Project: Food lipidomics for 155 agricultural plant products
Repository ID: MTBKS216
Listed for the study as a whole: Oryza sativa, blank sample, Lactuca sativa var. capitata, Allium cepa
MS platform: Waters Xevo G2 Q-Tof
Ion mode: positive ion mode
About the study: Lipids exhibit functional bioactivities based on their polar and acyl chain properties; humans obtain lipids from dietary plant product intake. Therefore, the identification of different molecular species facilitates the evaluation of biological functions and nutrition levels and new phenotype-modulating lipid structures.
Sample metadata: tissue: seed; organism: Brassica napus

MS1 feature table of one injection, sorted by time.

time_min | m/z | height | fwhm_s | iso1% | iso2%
7.05 | 418.248 | 7.1e2 | 1 | - | -
7.05 | 193.139 | 6.1e2 | 2 | - | -
7.05 | 990.872 | 5.5e2 | 5 | - | -
7.05 | 963.819 | 4.8e2 | 2 | - | -
7.05 | 171.128 | 4.3e2 | 3 | - | -
7.06 | 916.780 | 1.5e3 | 8 | - | -
7.06 | 1074.888 | 7.5e2 | 12 | - | -
7.06 | 1037.818 | 4.3e2 | 3 | - | -
7.06 | 327.078 | 3.6e2 | 4 | - | -
7.06 | 427.379 | 1.8e3 | 3 | - | -
7.06 | 279.160 | 1.4e3 | 4 | - | -
7.06 | 989.841 | 1.3e3 | 8 | - | -
7.06 | 939.782 | 9.2e2 | 2 | - | -
7.06 | 901.737 | 6.9e2 | 3 | - | -
7.06 | 901.797 | 4.6e2 | 2 | - | -
7.06 | 164.959 | 3.3e2 | 8 | - | -
7.07 | 1061.919 | 1.0e3 | 2 | - | -
7.07 | 1039.836 | 8.4e2 | 2 | - | -
7.07 | 1016.872 | 7.2e2 | 5 | - | -
7.07 | 701.608 | 6.3e2 | 4 | - | -
7.07 | 407.369 | 5.2e2 | 1 | - | -
7.07 | 958.791 | 4.7e2 | 3 | - | -
7.07 | 1018.856 | 4.6e2 | 2 | - | -
7.07 | 659.575 | 1.3e3 | 3 | - | -
7.07 | 449.328 | 9.0e2 | 4 | - | -
7.07 | 740.671 | 7.5e2 | 1 | - | -
7.07 | 932.796 | 7.5e2 | 2 | - | -
7.07 | 906.775 | 7.1e2 | 6 | - | -
7.07 | 393.292 | 5.0e2 | 6 | - | -
7.07 | 231.213 | 4.0e2 | 2 | - | -
7.07 | 697.645 | 1.6e3 | 5 | - | -
7.07 | 228.198 | 1.5e3 | 4 | - | -
7.07 | 865.775 | 1.3e3 | 1 | - | -
7.07 | 848.735 | 1.2e3 | 5 | - | -
7.07 | 193.145 | 9.5e2 | 7 | - | -
7.07 | 890.749 | 8.0e2 | 2 | - | -
7.07 | 681.610 | 7.4e2 | 3 | - | -
7.07 | 982.832 | 6.9e2 | 3 | - | -
7.07 | 660.618 | 5.9e2 | 3 | - | -
7.07 | 167.034 | 5.4e2 | 2 | - | -
7.07 | 902.769 | 5.0e2 | 9 | - | -
7.07 | 997.816 | 4.9e2 | 4 | - | -
7.07 | 981.817 | 4.9e2 | 2 | - | -
7.07 | 1077.906 | 4.8e2 | 4 | - | -
7.07 | 413.264 | 4.6e2 | 3 | - | -
7.07 | 712.633 | 4.6e2 | 4 | - | -
7.08 | 708.646 | 8.2e2 | 2 | - | -
7.08 | 663.611 | 7.1e2 | 4 | 55 | -
7.08 | 889.752 | 6.1e2 | 2 | - | -
7.08 | 1006.846 | 5.0e2 | 5 | - | -
7.08 | 207.157 | 5.0e2 | 2 | - | -
7.08 | 418.241 | 4.5e2 | 3 | - | -
7.08 | 328.266 | 3.8e2 | 2 | - | -
7.08 | 988.864 | 1.7e3 | 3 | - | -
7.08 | 1014.850 | 1.4e3 | 3 | - | -
7.08 | 907.254 | 1.3e3 | 2 | - | -
7.08 | 425.376 | 1.1e3 | 6 | 42 | -
7.08 | 915.769 | 1.1e3 | 2 | - | -
7.08 | 338.341 | 8.5e2 | 10 | - | -
7.08 | 195.122 | 7.2e2 | 5 | - | -
7.08 | 1010.858 | 6.2e2 | 11 | - | -
7.08 | 996.832 | 3.5e2 | 1 | - | -
7.09 | 965.867 | 1.1e3 | 2 | - | -
7.09 | 157.131 | 6.5e2 | 2 | - | -
7.09 | 729.610 | 5.4e2 | 4 | - | -
7.09 | 428.384 | 5.3e2 | 8 | - | -
7.09 | 905.752 | 5.1e2 | 2 | - | -
7.09 | 450.350 | 4.4e2 | 6 | - | -
7.09 | 177.165 | 4.1e2 | 4 | - | -
7.09 | 1044.907 | 3.9e2 | 7 | - | -
7.09 | 1054.880 | 3.3e2 | 8 | - | -
7.09 | 965.824 | 1.4e3 | 2 | - | -
7.09 | 908.253 | 1.4e3 | 7 | 69 | 39
7.09 | 916.814 | 9.5e2 | 2 | - | -
7.09 | 812.680 | 7.9e2 | 4 | - | -
7.09 | 849.743 | 6.3e2 | 6 | - | -
7.09 | 965.760 | 5.5e2 | 6 | - | -
7.09 | 894.768 | 4.6e2 | 4 | - | -
7.09 | 737.609 | 4.2e2 | 7 | - | -
7.09 | 309.228 | 4.0e2 | 8 | - | -
7.09 | 1023.851 | 3.8e2 | 4 | - | -
7.09 | 219.174 | 3.3e2 | 4 | - | -
7.10 | 149.021 | 1.5e3 | 4 | - | -
7.10 | 765.685 | 1.4e3 | 4 | 46 | -
7.10 | 707.630 | 1.2e3 | 5 | - | -
7.10 | 900.760 | 9.7e2 | 7 | - | -
7.10 | 906.756 | 8.5e2 | 7 | - | -
7.10 | 1032.861 | 7.6e2 | 4 | - | -
7.10 | 711.639 | 6.1e2 | 10 | - | -
7.10 | 812.692 | 5.9e2 | 7 | - | -
7.10 | 1071.018 | 4.7e2 | 6 | - | -
7.10 | 712.653 | 3.9e2 | 3 | - | -
7.10 | 1009.784 | 3.4e2 | 8 | - | -
7.11 | 955.820 | 8.4e2 | 5 | - | -
7.11 | 860.733 | 6.9e2 | 3 | - | -
7.11 | 934.792 | 6.8e2 | 4 | - | -
7.11 | 163.133 | 4.4e2 | 3 | - | -
7.11 | 229.192 | 3.7e2 | 5 | - | -
7.12 | 727.615 | 1.8e3 | 7 | 57 | -
7.12 | 892.749 | 1.7e3 | 4 | - | -
7.12 | 889.742 | 8.6e2 | 4 | - | -
7.12 | 519.295 | 8.2e2 | 10 | - | -
7.12 | 296.256 | 7.9e2 | 4 | - | -
7.12 | 933.789 | 6.9e2 | 8 | - | -
7.12 | 905.780 | 6.4e2 | 3 | - | -
7.12 | 875.737 | 6.2e2 | 6 | - | -
7.12 | 935.814 | 5.5e2 | 5 | - | -
7.12 | 690.615 | 5.4e2 | 4 | - | -
7.12 | 908.677 | 5.0e2 | 3 | - | -
7.12 | 984.785 | 4.8e2 | 8 | - | -
7.13 | 1034.900 | 1.2e3 | 6 | - | -
7.13 | 1035.885 | 9.4e2 | 7 | - | -
7.13 | 901.747 | 9.3e2 | 3 | - | -
7.13 | 943.825 | 7.4e2 | 6 | 59 | -
7.13 | 1041.874 | 5.6e2 | 11 | - | -
7.13 | 1027.886 | 4.3e2 | 5 | - | -
7.13 | 907.673 | 4.1e2 | 4 | - | -
7.13 | 892.689 | 4.0e2 | 5 | - | -
7.15 | 928.774 | 1.3e3 | 8 | - | -
7.15 | 384.337 | 1.2e3 | 4 | - | -
7.15 | 984.838 | 1.1e3 | 4 | 32 | -
7.15 | 895.737 | 7.1e2 | 9 | - | -
7.15 | 996.829 | 5.9e2 | 5 | - | -
7.15 | 712.633 | 5.2e2 | 3 | - | -
7.15 | 945.758 | 4.2e2 | 5 | - | -
7.15 | 855.725 | 4.2e2 | 6 | - | -
7.15 | 433.308 | 3.9e2 | 7 | - | -
7.16 | 990.867 | 1.5e3 | 7 | - | -
7.16 | 1016.855 | 9.4e2 | 8 | - | -
7.16 | 992.831 | 8.3e2 | 6 | 35 | -
7.16 | 946.759 | 4.4e2 | 6 | - | -
7.17 | 1031.865 | 1.5e3 | 3 | - | -
7.17 | 991.816 | 1.0e3 | 2 | - | -
7.17 | 985.807 | 9.1e2 | 6 | - | -
7.17 | 995.812 | 6.0e2 | 7 | - | -
7.17 | 763.655 | 5.5e2 | 3 | - | -
7.17 | 983.817 | 3.7e2 | 6 | - | -
7.18 | 958.811 | 1.0e3 | 10 | 89 | -
7.18 | 874.743 | 8.3e2 | 3 | - | -
7.18 | 975.842 | 5.7e2 | 7 | - | -
7.18 | 925.795 | 4.8e2 | 11 | - | -
7.18 | 918.712 | 4.6e2 | 4 | - | -
7.18 | 207.157 | 4.3e2 | 6 | - | -
7.18 | 1046.849 | 3.9e2 | 4 | - | -
7.20 | 1015.868 | 1.0e3 | 8 | - | -
7.20 | 1029.871 | 7.2e2 | 9 | - | -
7.20 | 931.810 | 4.7e2 | 9 | - | -
7.20 | 1048.872 | 3.8e2 | 8 | - | -
7.20 | 902.805 | 3.7e2 | 4 | - | -
7.20 | 420.321 | 1.5e3 | 4 | 37 | -
7.20 | 953.790 | 1.4e3 | 4 | 84 | -
7.20 | 976.816 | 1.1e3 | 7 | - | -
7.20 | 992.787 | 6.2e2 | 4 | - | -
7.20 | 1018.884 | 5.9e2 | 3 | - | -
7.20 | 1019.833 | 5.4e2 | 4 | - | -
7.20 | 901.755 | 3.5e2 | 4 | - | -
7.20 | 111.093 | 3.4e2 | 8 | - | -
7.21 | 1033.874 | 8.6e2 | 6 | - | -
7.21 | 749.675 | 8.0e2 | 4 | 57 | -
7.21 | 926.774 | 5.9e2 | 4 | - | -
7.21 | 922.757 | 5.1e2 | 3 | - | -
7.21 | 973.792 | 4.6e2 | 3 | - | -
7.21 | 1021.880 | 3.8e2 | 4 | - | -
7.21 | 205.084 | 3.8e2 | 4 | - | -
7.21 | 981.818 | 3.3e2 | 5 | - | -
7.22 | 1030.868 | 1.9e3 | 4 | - | -
7.22 | 878.766 | 1.2e3 | 1 | - | -
7.22 | 992.803 | 1.0e3 | 4 | - | -
7.22 | 1038.846 | 9.2e2 | 6 | - | -
7.22 | 917.715 | 8.1e2 | 4 | - | -
7.22 | 1072.876 | 7.4e2 | 4 | 82 | -
7.22 | 144.980 | 6.5e2 | 9 | - | -
7.22 | 1075.906 | 6.3e2 | 2 | - | -
7.22 | 441.300 | 4.6e2 | 3 | - | -
7.22 | 879.797 | 4.4e2 | 2 | - | -
7.22 | 395.361 | 3.9e2 | 5 | - | -
7.22 | 139.041 | 3.4e2 | 3 | - | -
7.22 | 1038.896 | 3.3e2 | 5 | - | -
7.23 | 846.289 | 1.5e3 | 4 | - | -
7.23 | 151.095 | 9.2e2 | 8 | - | -
7.23 | 954.808 | 9.1e2 | 2 | - | -
7.23 | 1011.842 | 4.4e2 | 6 | - | -
7.23 | 504.322 | 4.1e2 | 4 | - | -
7.23 | 226.175 | 3.6e2 | 2 | - | -
7.23 | 976.836 | 9.7e2 | 5 | - | -
7.23 | 1032.869 | 8.7e2 | 8 | - | -
7.23 | 1063.829 | 6.7e2 | 6 | - | -
7.23 | 1065.855 | 6.3e2 | 3 | - | -
7.23 | 965.872 | 6.1e2 | 3 | - | -
7.23 | 919.814 | 5.7e2 | 4 | - | -
7.23 | 749.652 | 5.3e2 | 2 | - | -
7.24 | 1002.828 | 1.3e3 | 2 | - | -
7.24 | 1056.885 | 1.2e3 | 4 | - | -
7.24 | 919.789 | 7.0e2 | 2 | - | -
7.24 | 421.330 | 7.0e2 | 3 | - | -
7.24 | 1014.904 | 5.7e2 | 3 | - | -
7.24 | 673.615 | 5.7e2 | 2 | - | -
7.24 | 418.241 | 4.6e2 | 3 | - | -
7.24 | 1062.914 | 4.2e2 | 5 | - | -
7.24 | 874.764 | 3.8e2 | 4 | - | -
